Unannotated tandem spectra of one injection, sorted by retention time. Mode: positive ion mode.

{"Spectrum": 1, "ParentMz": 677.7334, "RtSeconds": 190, "x": [81.0311,87.0397,89.0549,99.0409,117.0891,131.0684,133.0832,144.0769,145.0850,155.0928,166.0876,175.0931,177.1106,178.1149,188.1003,199.1222,212.1306,221.1368,243.1531,252.1663,254.1464,265.1652,307.1885,309.1893,327.2010,337.1053,353.2255,365.1380,365.1906,366.1455,367.1885,459.2795,467.2820,569.3109,613.3356,657.3658], "int": [0.07,0.20,0.59,0.08,0.06,0.08,1.00,0.08,0.06,0.13,0.09,0.15,0.72,0.09,0.08,0.25,0.08,0.18,0.11,0.06,0.08,0.13,0.07,0.10,0.09,0.26,0.09,0.45,0.15,0.21,0.08,0.07,0.06,0.06,0.11,0.09]}

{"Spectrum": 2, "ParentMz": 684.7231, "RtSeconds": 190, "x": [80.0513,83.0432,87.0410,89.0559,90.0590,133.0833,134.0871,144.0765,146.0853,159.0985,166.0903,177.1105,193.0655,195.1229,199.1183,207.0691,221.1330,232.1332,234.1442,243.1566,254.1387,505.2503,569.3145,613.3417,615.6984,657.3731,658.3663,668.3717,677.3784,682.7108,683.0413,684.7137], "int": [0.10,0.14,0.10,0.44,0.10,1.00,0.10,0.27,0.07,0.08,0.15,0.39,0.08,0.11,0.14,0.18,0.14,0.11,0.09,0.10,0.08,0.08,0.09,0.25,0.08,0.16,0.12,0.09,0.19,0.40,0.42,1.00]}

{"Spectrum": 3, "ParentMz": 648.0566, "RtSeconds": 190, "x": [89.0548,113.0585,131.0673,133.0833,134.0917,142.0905,149.0608,155.0928,161.1021,166.0879,177.1123,187.1125,189.1121,210.1109,221.1423,222.1317,241.1637,253.1334,265.1671,297.1897,307.1887,308.1819,335.1841,337.1051,338.1081,342.8561,365.1378,365.1883,441.2711,459.7961,504.1740,515.8728,551.3304,571.2806,601.3326,646.0181], "int": [0.36,0.05,0.07,0.22,0.04,0.05,0.04,0.07,0.06,0.05,0.30,0.04,0.05,0.05,0.07,0.04,0.04,0.04,0.10,0.04,0.05,0.04,0.09,1.00,0.22,0.04,0.04,0.04,0.04,0.05,0.04,0.04,0.04,0.04,0.05,0.05]}

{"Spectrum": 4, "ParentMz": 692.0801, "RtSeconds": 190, "x": [87.0402,89.0557,102.0643,107.0661,124.0791,131.0703,133.0835,144.0751,145.0843,146.0911,157.0977,166.0918,168.1062,175.0944,177.1117,197.1347,199.1272,210.1131,220.1283,221.1370,232.1280,236.1473,243.1536,254.1410,265.1645,287.1854,309.1901,347.1364,349.1670,351.2129,415.2548,503.3055,591.3519,635.3751,649.9472,657.3332], "int": [0.17,0.52,0.06,0.09,0.07,0.12,1.00,0.09,0.11,0.09,0.07,0.14,0.06,0.09,0.65,0.05,0.15,0.06,0.08,0.37,0.06,0.05,0.30,0.05,0.18,0.07,0.08,0.05,0.12,0.09,0.06,0.05,0.05,0.06,0.05,0.06]}

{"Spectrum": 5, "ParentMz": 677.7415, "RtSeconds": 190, "x": [87.0406,89.0574,102.0630,131.0679,133.0846,144.0770,146.0887,149.0857,168.0973,175.1146,177.1093,179.1237,185.1205,195.1101,210.1134,221.1348,243.1518,254.1442,265.1378,265.1679,287.1702,336.6948,337.1071,351.2112,361.1949,365.1378,365.1948,366.1422,461.2890,569.3055,572.2880,594.9802,595.6942,613.3451,656.3806,657.3589], "int": [0.11,0.57,0.08,0.21,1.00,0.17,0.11,0.08,0.09,0.08,0.46,0.08,0.08,0.12,0.11,0.25,0.15,0.18,0.08,0.13,0.10,0.08,0.46,0.15,0.10,0.63,0.29,0.18,0.09,0.10,0.09,0.09,0.08,0.09,0.08,0.11]}

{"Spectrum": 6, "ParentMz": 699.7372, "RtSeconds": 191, "x": [89.0552,95.0438,131.0636,133.0831,144.0742,166.0873,175.0918,176.0964,177.1111,188.1061,220.1253,221.1371,232.1306,260.1652,265.1627,272.1632,283.1752,324.8644,337.1072,337.7007,393.2200,410.2481,427.2784,489.2844,525.2876,527.5189,562.0839,595.5437,645.3631,657.3544,657.3954,692.0776,697.3458,697.3934,697.7272,698.0587], "int": [0.61,0.13,0.19,1.00,0.28,0.24,0.21,0.13,0.68,0.14,0.13,0.33,0.19,0.13,0.41,0.12,0.14,0.13,0.41,0.13,0.13,0.14,0.16,0.13,0.24,0.15,0.13,0.15,0.13,0.19,0.15,0.19,0.21,0.39,0.80,0.64]}

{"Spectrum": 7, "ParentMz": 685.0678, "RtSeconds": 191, "x": [87.0414,89.0550,133.0840,144.0724,175.0931,177.1111,188.0979,189.1139,195.1022,205.1311,211.1267,219.1373,221.1380,230.1439,232.1345,247.1372,254.1422,265.1570,283.1787,329.1842,337.1020,338.1190,367.2061,369.2164,375.1394,391.2151,425.4237,435.9308,644.0054,645.3630,657.3568,673.2663,677.3900,682.7059,683.0466,683.3723], "int": [0.11,0.35,1.00,0.27,0.15,0.45,0.13,0.12,0.14,0.11,0.13,0.10,0.17,0.11,0.10,0.11,0.15,0.17,0.14,0.11,0.16,0.10,0.10,0.19,0.14,0.10,0.15,0.14,0.11,0.12,0.11,0.12,0.15,0.13,0.31,0.23]}

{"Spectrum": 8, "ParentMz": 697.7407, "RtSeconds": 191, "x": [81.0278,87.0384,89.0554,101.0592,117.0846,124.0817,133.0837,144.0759,166.0861,177.1125,188.1028,201.1066,209.1168,219.1229,221.1374,239.1427,267.1827,287.1614,305.1649,321.1658,323.1354,337.1110,351.2146,352.2141,357.2119,365.1444,383.1552,449.9372,473.2733,485.1466,569.3088,635.0018,657.3568,692.4022,693.0484,697.7335], "int": [0.23,0.20,0.59,0.15,0.11,0.23,1.00,0.19,0.14,0.60,0.14,0.12,0.12,0.18,0.27,0.13,0.13,0.10,0.13,0.11,0.10,0.14,0.14,0.12,0.10,0.14,0.11,0.16,0.11,0.12,0.22,0.10,0.11,0.22,0.13,0.58]}

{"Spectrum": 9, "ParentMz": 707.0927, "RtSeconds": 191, "x": [87.0379,89.0557,90.0562,124.0793,133.0837,135.0811,146.0928,155.0975,166.0825,168.0986,170.1037,175.0924,177.1127,188.1017,199.1254,215.1277,221.1362,243.1535,265.1587,334.9243,335.1908,349.1931,351.2202,359.1698,365.1420,372.2124,391.2144,415.7260,551.3101,573.3460,591.3477,626.3536,657.3542,686.8662,704.3124,705.3949], "int": [0.17,0.57,0.16,0.13,1.00,0.13,0.10,0.11,0.12,0.10,0.13,0.11,0.43,0.12,0.12,0.10,0.25,0.13,0.21,0.10,0.10,0.19,0.11,0.11,0.21,0.09,0.12,0.09,0.09,0.11,0.12,0.09,0.12,0.09,0.12,0.16]}

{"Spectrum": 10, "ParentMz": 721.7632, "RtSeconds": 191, "x": [81.0260,83.0452,87.0400,89.0374,89.0557,102.0621,131.0639,133.0830,144.0709,155.0980,157.0872,166.0887,177.1117,199.1249,201.1229,219.1170,221.1362,243.1483,265.1672,276.1545,309.1882,313.1953,347.2030,355.2143,379.2026,397.2405,407.2014,413.2502,433.2430,655.4230,701.3867,704.7202,714.4180,718.9102,719.3873,719.7419], "int": [0.12,0.21,0.16,0.14,0.61,0.13,0.13,0.99,0.14,0.10,0.11,0.18,1.00,0.14,0.11,0.13,0.46,0.18,0.15,0.12,0.19,0.11,0.10,0.13,0.12,0.14,0.10,0.10,0.10,0.10,0.10,0.11,0.11,0.10,0.10,0.17]}

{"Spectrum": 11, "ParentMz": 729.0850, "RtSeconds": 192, "x": [83.0441,87.0391,89.0567,95.0435,133.0831,144.0709,175.1003,177.1113,188.1023,211.1489,221.1391,232.1320,265.1620,307.1484,339.1980,371.2205,393.2348,395.2456,397.2281,422.9268,437.2674,455.1424,481.2594,508.1287,525.2963,545.3231,565.5475,614.3444,675.8279,701.4054,725.7684,726.7255,727.0602,727.0950,727.4096,729.0768], "int": [0.19,0.26,0.52,0.19,0.87,0.18,0.17,0.61,0.21,0.27,0.53,0.22,0.21,0.21,0.22,0.27,0.21,0.33,0.20,0.19,0.19,0.19,0.32,0.23,0.24,0.19,0.25,0.18,0.23,0.17,0.23,0.25,0.56,0.39,0.32,1.00]}

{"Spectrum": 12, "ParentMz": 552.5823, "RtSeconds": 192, "x": [80.0496,89.0561,102.0634,124.0781,133.0829,146.0928,155.0997,159.1190,161.0605,177.1089,177.1374,181.0542,188.1042,203.1413,209.1190,210.1228,211.1644,217.0822,221.1380,243.1542,259.1715,283.1886,337.1160,339.1279,349.1985,387.1952,391.2383,393.2206,400.1939,435.2309,439.1607,481.2603,518.9691,549.2673,550.2598,551.0629], "int": [0.12,0.75,0.27,0.39,1.00,0.14,0.28,0.10,0.08,0.56,0.08,0.10,0.18,0.10,0.13,0.13,0.10,0.09,0.20,0.10,0.09,0.10,0.11,0.13,0.08,0.10,0.08,0.09,0.09,0.12,0.09,0.08,0.09,0.14,0.09,0.13]}

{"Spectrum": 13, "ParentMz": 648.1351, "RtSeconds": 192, "x": [89.0566,101.0562,117.0870,124.0790,133.0842,144.0755,145.0856,147.1112,157.0963,166.0853,169.0986,175.0952,177.1118,188.0987,199.1273,221.1390,222.1387,232.1307,236.1511,265.1629,277.1362,303.1123,335.1857,337.1049,338.1046,367.2137,371.2308,393.1971,394.2338,414.1397,527.2259,593.0631,645.3561,645.6986,646.0344,646.3633], "int": [0.22,0.07,0.06,0.05,0.30,0.09,0.06,0.04,0.06,0.06,0.04,0.06,0.27,0.10,0.05,0.10,0.04,0.04,0.04,0.10,0.04,0.04,0.09,1.00,0.23,0.05,0.04,0.04,0.04,0.04,0.04,0.05,0.12,0.18,0.05,0.09]}

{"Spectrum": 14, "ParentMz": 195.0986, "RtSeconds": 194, "x": [85.0230,97.0624,101.0562,123.0788,124.9936,128.0479,133.0277,133.0954,135.0402,135.1171,155.0698,163.0660,171.0157,182.0883,185.0855,188.0268,188.9192,190.0244,195.0987], "int": [0.07,0.06,0.06,0.03,0.07,0.07,0.05,0.03,0.08,0.06,0.06,0.07,0.05,0.06,0.08,0.04,0.04,0.03,1.00]}

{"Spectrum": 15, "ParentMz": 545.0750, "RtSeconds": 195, "x": [80.0474,87.0400,89.0557,102.0636,117.0887,124.0775,131.0713,133.0831,144.0707,146.0940,155.0696,155.0981,164.1029,166.0863,171.0885,175.0832,177.1105,186.1189,188.1003,199.1250,221.1363,233.0767,235.0908,254.1462,279.8405,309.1851,335.1801,337.1058,338.1012,339.1130,368.1766,379.8085,416.2506,486.0476,542.2277,543.3065], "int": [0.05,0.07,0.29,0.12,0.07,0.18,0.04,0.46,0.05,0.13,0.03,0.13,0.04,0.05,0.03,0.03,0.28,0.03,0.04,0.06,0.08,0.18,0.03,0.07,0.03,0.03,0.13,1.00,0.06,0.05,0.04,0.03,0.03,0.04,0.03,0.05]}

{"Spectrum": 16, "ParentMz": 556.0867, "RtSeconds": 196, "x": [80.0491,89.0555,102.0633,117.0831,124.0788,133.0833,133.1050,146.0881,155.0955,166.0872,168.1060,177.1125,182.0562,193.0803,193.1055,199.1277,200.0421,205.1594,210.1167,221.1385,254.1448,255.0529,272.8248,315.1697,324.1791,335.1918,337.1040,347.1825,423.0867,443.3046,519.2089,524.3475,553.3011,553.3368,554.2951,554.3347], "int": [0.35,0.77,0.32,0.11,0.57,0.88,0.11,0.15,0.28,0.16,0.15,1.00,0.10,0.16,0.14,0.10,0.11,0.10,0.15,0.25,0.11,0.10,0.10,0.11,0.10,0.19,0.37,0.14,0.11,0.11,0.12,0.11,0.20,0.35,0.11,0.25]}

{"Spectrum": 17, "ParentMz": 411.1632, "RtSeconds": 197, "x": [131.0818,149.0937,151.0309,158.9869,166.0917,191.1391,205.1226,210.0462,217.2672,223.0634,227.0580,241.1066,243.1190,247.1674,251.1696,254.1653,257.0462,259.2100,269.0669,289.1419,291.1189,305.1402,347.1606,351.1415,351.1889,357.2496,359.2138,363.1652,374.1911,374.2615,375.2527,385.1787,393.2404,409.2227,409.2650,411.1660], "int": [0.02,0.06,0.03,0.03,0.03,0.03,0.02,0.02,0.02,0.06,0.02,0.03,0.03,0.02,0.02,0.02,0.04,0.03,0.02,0.02,0.10,0.02,0.04,0.26,0.04,0.03,0.04,0.03,0.02,0.02,0.04,0.02,0.06,0.11,0.14,1.00]}

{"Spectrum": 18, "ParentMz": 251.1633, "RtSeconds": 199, "x": [135.1118,147.0459,153.0572,166.9997,183.0568,193.0507,193.1329,209.1073,215.0582,218.8020,230.0963,233.1559,235.0724,244.1227,249.1342,251.1609], "int": [0.05,0.06,0.08,0.04,0.08,0.05,0.04,0.06,0.04,0.05,0.08,0.04,0.05,0.11,0.04,1.00]}

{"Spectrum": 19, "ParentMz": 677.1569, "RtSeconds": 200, "x": [80.0513,102.0665,113.0586,124.0756,131.0745,133.0844,177.1105,187.0705,188.1063,221.1419,231.0361,236.1064,250.7966,254.1429,256.1562,265.1628,279.8396,287.1783,337.1049,338.1089,342.1965,343.1489,349.1869,358.1839,365.1358,366.1392,367.2063,404.6699,445.1035,464.2515,493.8128,505.7914,589.1370,613.3345,635.5759,675.4125], "int": [0.20,0.10,0.12,0.09,0.09,0.55,0.21,0.11,0.18,0.21,0.09,0.12,0.10,0.11,0.11,0.17,0.09,0.15,0.95,0.21,0.11,0.10,0.13,0.09,1.00,0.16,0.13,0.10,0.12,0.12,0.11,0.09,0.09,0.09,0.10,0.09]}

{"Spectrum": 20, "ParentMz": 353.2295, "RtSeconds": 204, "x": [111.0788,122.1053,137.0941,150.0469,157.0853,160.9910,166.1169,169.0820,181.1180,189.1265,193.1469,197.0053,209.1175,211.1259,221.1189,222.0914,223.1565,229.1909,232.1169,235.1357,237.1149,258.1243,289.2404,293.1787,295.0813,296.1857,297.0858,317.2443,319.2302,324.1162,325.1614,329.0579,337.9940,349.1999,351.2166,353.2284], "int": [0.03,0.02,0.02,0.03,0.02,0.02,0.02,0.02,0.02,0.02,0.02,0.02,0.02,0.01,0.02,0.02,0.02,0.02,0.02,0.01,0.02,0.02,0.02,0.02,0.03,0.02,0.02,0.02,0.02,0.02,0.02,0.02,0.02,0.02,0.15,1.00]}

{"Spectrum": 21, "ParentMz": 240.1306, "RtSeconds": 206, "x": [105.0298,117.0877,123.0406,163.0739,164.0771], "int": [0.19,0.13,0.03,1.00,0.09]}

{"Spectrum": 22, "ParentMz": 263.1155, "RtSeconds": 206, "x": [261.0682,261.1089,263.1150], "int": [0.02,1.00,0.27]}

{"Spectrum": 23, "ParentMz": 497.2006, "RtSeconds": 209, "x": [89.0539,95.0456,117.0664,123.0786,133.0828,160.0801,173.0796,175.0704,177.1087,191.7762,212.0668,231.0190,234.7890,257.1148,259.0932,260.0990,261.1100,262.1094,263.1178,285.0646,295.0870,318.1395,347.1121,355.1945,377.1568,378.1591,437.1796,438.1785,439.1904,479.3125,494.2661,495.2872,495.3463,497.2031], "int": [0.04,0.02,0.03,0.03,0.03,0.04,0.02,0.02,0.04,0.02,0.02,0.02,0.02,0.02,0.68,0.10,1.00,0.14,0.02,0.02,0.02,0.03,0.03,0.02,0.08,0.04,0.17,0.04,0.05,0.02,0.03,0.05,0.04,0.62]}

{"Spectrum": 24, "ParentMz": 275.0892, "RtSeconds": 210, "x": [111.0822,127.0045,133.0624,139.0705,141.0884,149.0943,178.9615,187.1448,189.0030,189.1307,193.0592,197.1298,204.0456,223.0798,227.1435,229.0594,230.0753,231.1755,233.0259,242.1737,243.0547,246.9782,255.0705,257.0961,265.0982,269.0846,275.0888], "int": [0.05,0.06,0.03,0.04,0.04,0.04,0.03,0.04,0.03,0.04,0.06,0.05,0.04,0.07,0.05,0.04,0.11,0.08,0.04,0.04,0.05,0.03,0.04,0.05,0.08,0.04,1.00]}

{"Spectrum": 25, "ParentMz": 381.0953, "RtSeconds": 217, "x": [95.0425,98.0468,124.0403,133.0880,135.1167,141.0803,149.0598,165.0898,179.1529,209.0254,209.1156,221.0548,226.0950,227.0556,231.0569,233.0744,240.1600,248.0914,253.1456,261.1173,279.1859,281.1308,293.1331,307.1167,311.1052,314.0689,315.2141,320.2409,322.1237,323.0660,323.9780,345.2423,358.1918,379.1830,379.2117,381.0942], "int": [0.03,0.05,0.03,0.04,0.04,0.03,0.03,0.04,0.03,0.03,0.04,0.03,0.03,0.03,0.04,0.32,0.05,0.03,0.04,0.03,0.03,0.03,0.04,0.03,0.04,0.03,0.03,0.03,0.04,0.03,0.03,0.03,0.04,0.04,0.09,1.00]}

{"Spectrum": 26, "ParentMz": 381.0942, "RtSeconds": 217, "x": [111.0737,119.0818,121.0964,125.0446,127.0637,171.0413,171.1140,177.0839,196.0994,196.9993,198.9765,199.1569,211.1542,227.0840,233.0806,239.9796,241.1381,251.1219,263.1706,265.1360,275.2084,286.0954,324.1595,325.1852,328.0482,328.2102,335.6720,337.1971,341.0941,356.1084,364.2243,365.2293,379.1559,379.2140,379.2525,381.0949], "int": [0.07,0.10,0.09,0.09,0.10,0.09,0.08,0.07,0.09,0.09,0.08,0.08,0.08,0.08,0.43,0.11,0.08,0.07,0.07,0.09,0.07,0.10,0.09,0.08,0.13,0.09,0.10,0.09,0.09,0.08,0.08,0.09,0.09,0.19,0.13,1.00]}

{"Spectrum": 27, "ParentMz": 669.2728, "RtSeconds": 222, "x": [123.0363,155.0814,157.1092,171.0724,177.1101,185.0951,193.0893,227.1408,321.2121,335.2168,337.0188,337.1024,337.2025,338.1053,345.1378,353.1010,353.2223,354.1018,355.1230,377.2434,407.1683,408.1155,429.1879,429.2300,489.2142,497.1361,549.2336,550.2363,554.3513,589.0654,609.2538,610.2575,639.7847,667.2781,667.3523,669.2727], "int": [0.02,0.02,0.02,0.03,0.03,0.03,0.02,0.03,0.02,0.02,0.02,0.34,0.03,0.03,0.02,0.55,0.07,0.08,0.02,0.02,0.02,0.02,0.05,0.02,0.05,0.02,0.08,0.05,0.02,0.02,0.21,0.07,0.02,0.02,0.08,1.00]}

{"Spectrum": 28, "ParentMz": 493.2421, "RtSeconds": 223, "x": [99.0490,109.0623,125.0589,125.0959,160.9911,163.0695,165.1217,173.1309,177.1079,223.1355,231.0181,232.1270,236.1029,239.1777,241.1215,334.2402,338.1949,342.1862,353.7064,356.1105,377.1689,385.1655,395.1382,401.1125,423.0693,432.1556,439.2822,475.1488,475.2202,489.0062,490.3549,491.1599,491.2221,491.2599,491.3054,493.2409], "int": [0.04,0.04,0.04,0.05,0.04,0.04,0.06,0.05,0.10,0.08,0.04,0.06,0.06,0.04,0.05,0.04,0.04,0.05,0.04,0.05,0.04,0.04,0.04,0.05,0.05,0.04,0.06,0.04,0.07,0.04,0.07,0.08,0.04,0.15,0.10,1.00]}

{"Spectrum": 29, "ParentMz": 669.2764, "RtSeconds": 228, "x": [125.0578,133.0848,143.0670,227.1359,228.1473,335.1965,337.1070,338.1047,351.2110,352.1875,352.2120,353.0981,353.2300,354.1126,354.2340,355.1721,355.2371,369.1861,371.2124,423.1373,429.1948,479.2369,483.4955,489.2016,490.2170,491.2159,549.2296,550.2358,609.2476,610.2623,665.4161,666.3998,667.2609,667.3270,667.4568,669.2723], "int": [0.02,0.02,0.02,0.03,0.02,0.03,0.04,0.02,0.02,0.02,0.02,0.03,0.05,0.02,0.03,0.02,0.02,0.02,0.03,0.02,0.02,0.02,0.02,0.04,0.02,0.02,0.09,0.03,0.15,0.04,0.02,0.02,0.02,0.08,0.02,1.00]}

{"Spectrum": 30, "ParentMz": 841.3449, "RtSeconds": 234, "x": [125.0575,224.1235,225.1673,279.1738,313.1948,316.2861,339.2044,371.2110,441.2412,493.3581,499.2768,509.2726,512.1223,524.3018,525.2190,525.3193,531.1528,545.2657,601.2569,632.5857,661.2931,676.3632,705.5742,721.3184,722.3216,723.3111,781.3270,782.3309,787.1635,803.3588,837.4028,838.4505,839.2939,839.3269,839.4875,841.3456], "int": [0.01,0.01,0.01,0.01,0.01,0.01,0.02,0.02,0.01,0.01,0.01,0.01,0.01,0.01,0.02,0.02,0.02,0.01,0.02,0.01,0.03,0.02,0.01,0.02,0.01,0.01,0.16,0.07,0.01,0.01,0.02,0.01,0.01,0.01,0.01,1.00]}

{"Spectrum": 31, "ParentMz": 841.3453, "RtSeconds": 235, "x": [169.1179,191.0915,195.1178,221.1285,279.1776,339.1933,355.2018,399.2080,400.2286,421.2103,525.2075,525.2757,528.2478,541.2371,601.2650,601.3026,602.2606,603.3053,634.2972,661.2883,662.2770,663.2957,721.3066,722.3114,723.3044,781.3257,782.3307,783.3294,798.4120,837.3388,837.4374,837.5046,838.3988,839.3387,839.4753,841.3470], "int": [0.01,0.01,0.01,0.01,0.01,0.01,0.01,0.01,0.01,0.01,0.01,0.01,0.01,0.01,0.02,0.01,0.01,0.01,0.01,0.02,0.01,0.01,0.05,0.02,0.01,0.17,0.06,0.03,0.01,0.01,0.01,0.01,0.01,0.01,0.01,1.00]}

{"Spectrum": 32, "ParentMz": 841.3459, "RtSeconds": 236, "x": [181.1025,193.0948,221.1332,223.1496,224.1395,229.1140,279.1756,335.1851,339.1954,352.2325,399.2157,421.1954,481.2133,483.3079,508.1458,541.2330,601.2702,602.2797,661.2875,662.2892,701.3300,721.3040,722.3008,724.3419,734.2053,781.0870,781.3226,782.3255,783.3273,837.4038,837.4819,839.3337,839.3954,839.4800,839.5371,841.3450], "int": [0.01,0.01,0.01,0.01,0.01,0.01,0.03,0.01,0.03,0.01,0.01,0.01,0.01,0.01,0.01,0.01,0.01,0.01,0.02,0.01,0.01,0.05,0.02,0.01,0.01,0.01,0.12,0.05,0.02,0.01,0.01,0.01,0.01,0.01,0.01,1.00]}

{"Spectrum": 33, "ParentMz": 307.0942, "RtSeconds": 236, "x": [121.0271,130.9979,135.0188,137.0922,156.9890,171.1052,189.0379,199.0347,201.1377,209.1350,217.0703,219.9351,228.1009,231.1424,235.1268,237.0734,243.1805,245.0708,247.0961,247.1542,249.0840,250.0571,263.0778,271.0515,273.1877,287.1351,288.1932,291.2043,292.1393,292.1600,299.1751,303.1078,305.1545,305.1977,305.2467,307.0943], "int": [0.02,0.02,0.03,0.03,0.02,0.02,0.03,0.03,0.02,0.03,0.02,0.02,0.03,0.03,0.03,0.02,0.02,0.04,0.03,0.02,0.02,0.03,0.07,0.02,0.03,0.02,0.02,0.03,0.02,0.03,0.03,0.05,0.06,0.02,0.02,1.00]}

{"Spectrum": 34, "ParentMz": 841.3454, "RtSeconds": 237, "x": [221.1337,222.1301,239.1228,279.1763,308.8646,339.1777,339.2066,349.2079,399.2195,409.1351,461.7877,481.2199,482.2142,483.3045,484.3044,504.0551,541.2486,601.2576,661.2872,682.8224,688.6295,707.3659,721.3022,722.3289,723.3153,779.3174,781.2221,781.3251,782.3243,783.3351,784.3226,837.3375,838.4370,838.4976,839.4697,841.3451], "int": [0.01,0.01,0.01,0.01,0.01,0.01,0.02,0.01,0.01,0.01,0.01,0.01,0.01,0.01,0.01,0.01,0.01,0.01,0.02,0.01,0.01,0.01,0.04,0.02,0.01,0.01,0.01,0.14,0.05,0.02,0.01,0.01,0.01,0.01,0.01,1.00]}

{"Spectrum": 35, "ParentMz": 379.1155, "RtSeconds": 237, "x": [117.0870,127.1057,135.0430,163.0746,165.0630,171.0260,180.0730,182.9465,197.0468,201.1005,206.1266,224.1338,230.1234,235.1352,247.1102,249.0412,249.0634,257.0695,258.1317,267.0440,273.0502,276.2020,278.0954,319.1572,328.1491,338.1962,338.2650,361.2181,362.2438,363.2211,367.2142,377.0205,377.1859,377.2310,377.3327,379.1150], "int": [0.05,0.04,0.05,0.04,0.07,0.05,0.04,0.06,0.04,0.05,0.06,0.04,0.04,0.04,0.05,0.04,0.04,0.09,0.05,0.05,0.04,0.05,0.04,0.05,0.06,0.05,0.05,0.04,0.04,0.05,0.04,0.04,0.10,0.14,0.05,1.00]}

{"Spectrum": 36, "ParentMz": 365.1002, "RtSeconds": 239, "x": [86.0647,105.0288,121.0553,129.0668,149.0558,158.0121,165.0566,180.9903,189.1122,190.9908,192.1087,193.1279,198.9991,199.0565,203.0626,211.0868,211.1471,216.9928,222.1551,223.1312,227.0534,236.0641,249.1757,255.0619,258.0199,261.2440,273.1734,301.1848,321.1308,327.1335,349.1077,350.2634,363.2131,363.2530,365.0997], "int": [0.01,0.03,0.02,0.01,0.03,0.01,0.02,0.04,0.02,0.02,0.01,0.02,0.01,0.01,0.01,0.02,0.01,0.01,0.01,0.02,0.01,0.02,0.01,0.03,0.01,0.01,0.01,0.02,0.01,0.01,0.01,0.02,0.02,0.03,1.00]}

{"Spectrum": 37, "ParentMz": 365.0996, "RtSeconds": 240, "x": [95.0789,97.0519,105.0309,133.0991,147.1177,152.9894,165.0893,172.0338,180.9862,183.1097,203.0740,211.0950,231.0533,237.0518,243.1019,245.0711,255.0566,255.0920,257.0797,290.2427,311.1230,316.1844,321.0279,329.2109,338.0902,341.1538,346.1870,346.2335,347.2179,353.0559,356.2134,363.0880,363.1756,363.2124,363.2572,365.1008], "int": [0.01,0.01,0.01,0.01,0.01,0.02,0.01,0.01,0.12,0.03,0.02,0.03,0.01,0.01,0.03,0.01,0.02,0.01,0.01,0.01,0.02,0.01,0.02,0.02,0.01,0.01,0.02,0.01,0.02,0.02,0.01,0.01,0.02,0.04,0.02,1.00]}

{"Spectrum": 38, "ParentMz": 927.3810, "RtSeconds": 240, "x": [167.0849,169.0962,185.1335,191.1018,221.1331,269.1488,305.1745,365.2073,393.3094,422.2231,438.2148,471.2313,472.1768,500.2982,507.2435,509.2143,510.2270,516.3058,567.2732,569.2678,595.3047,611.6403,641.2825,747.3120,749.3208,754.5536,807.3430,808.3329,832.0825,862.4563,867.3627,868.3680,868.5286,869.3698,925.3694,927.3828], "int": [0.01,0.01,0.01,0.01,0.01,0.01,0.01,0.02,0.01,0.01,0.01,0.01,0.01,0.01,0.01,0.01,0.02,0.01,0.02,0.01,0.01,0.01,0.01,0.01,0.01,0.01,0.03,0.02,0.01,0.01,0.17,0.07,0.01,0.03,0.01,1.00]}

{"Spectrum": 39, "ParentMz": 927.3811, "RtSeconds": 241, "x": [167.0804,187.1053,268.2781,305.1918,307.1734,316.2932,323.2010,365.2129,371.3416,425.2313,437.1909,486.2492,493.2057,504.3156,507.2283,509.2057,509.3141,511.2666,567.2556,568.2662,627.2740,628.2855,687.2969,688.3022,747.3167,807.3351,808.3488,867.3605,868.3602,869.3721,923.4111,923.4504,924.4677,925.3860,925.5317,927.3821], "int": [0.01,0.01,0.01,0.01,0.01,0.01,0.01,0.01,0.01,0.01,0.01,0.01,0.01,0.01,0.01,0.01,0.01,0.01,0.01,0.01,0.02,0.01,0.03,0.01,0.01,0.03,0.02,0.16,0.05,0.02,0.01,0.01,0.01,0.01,0.01,1.00]}

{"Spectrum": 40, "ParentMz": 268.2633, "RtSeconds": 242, "x": [83.0797,100.0798,121.0903,125.0931,131.0842,137.0954,138.9911,166.0910,179.1033,181.1248,183.1410,184.0727,187.0260,189.0301,203.0202,205.1987,209.1055,211.0552,211.2035,215.1738,219.1103,221.1868,223.2071,223.9971,226.1213,226.9992,229.0623,230.1088,231.1424,233.1862,238.1523,243.1033,249.1446,251.1906,268.2631], "int": [0.02,0.03,0.04,0.02,0.02,0.03,0.02,0.02,0.03,0.02,0.02,0.03,0.02,0.02,0.03,0.02,0.03,0.02,0.03,0.04,0.02,0.02,0.03,0.03,0.02,0.02,0.03,0.03,0.02,0.02,0.03,0.03,0.03,0.02,1.00]}

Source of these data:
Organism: Homo sapiens
MS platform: maXis
Clinical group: healthy
Material: skin
Data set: DrugMetabolism
Keywords: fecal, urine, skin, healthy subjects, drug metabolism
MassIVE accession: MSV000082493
